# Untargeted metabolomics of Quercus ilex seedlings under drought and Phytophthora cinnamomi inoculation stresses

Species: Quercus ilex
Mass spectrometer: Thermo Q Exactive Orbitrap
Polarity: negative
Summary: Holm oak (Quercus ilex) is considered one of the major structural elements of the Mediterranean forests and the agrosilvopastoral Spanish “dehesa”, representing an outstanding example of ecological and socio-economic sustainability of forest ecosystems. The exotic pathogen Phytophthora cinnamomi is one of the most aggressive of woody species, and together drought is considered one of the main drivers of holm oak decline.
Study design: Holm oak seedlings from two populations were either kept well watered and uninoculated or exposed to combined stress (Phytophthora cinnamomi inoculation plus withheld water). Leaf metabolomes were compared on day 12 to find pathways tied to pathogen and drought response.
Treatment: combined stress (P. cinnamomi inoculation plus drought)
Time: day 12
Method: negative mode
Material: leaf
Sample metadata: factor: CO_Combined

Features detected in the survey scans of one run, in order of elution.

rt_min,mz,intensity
10.90,266.9188,9.2e5
10.90,101.9336,3.5e6
10.90,112.4206,9.2e5
10.91,455.2501,8.2e5
10.92,112.4190,8.4e5
10.93,131.9442,1.7e6
10.93,115.9205,4.6e6
10.93,483.2726,2.7e6
10.93,113.5547,9.5e5
10.95,113.0243,7.9e5
10.95,91.0036,4.0e6
10.96,144.9233,4.4e6
10.96,113.5552,1.0e6
10.97,403.2637,6.9e5
11.00,555.2837,2.5e6
11.02,115.9205,4.8e6
11.02,112.4194,1.0e6
11.02,597.3039,7.3e5
11.03,669.5782,2.7e6
11.03,755.5240,1.2e6
11.03,113.5543,7.0e5
11.03,737.5655,2.8e6
11.03,112.4197,9.8e5
11.04,260.9159,1.1e6
11.04,113.5555,9.9e5
11.04,328.9033,9.3e5
11.04,154.9735,8.5e5
11.04,91.0036,3.7e6
11.04,112.4210,7.9e5
11.05,113.0242,6.7e5
11.05,115.9205,4.3e6
11.05,337.2052,4.1e6
11.05,78.9589,2.2e6
11.05,571.2883,1.7e6
11.05,407.1870,8.5e5
11.06,339.1995,8.3e6
11.06,113.5561,9.2e5
11.07,91.0036,4.3e6
11.07,131.9442,1.7e6
11.07,377.2725,4.7e6
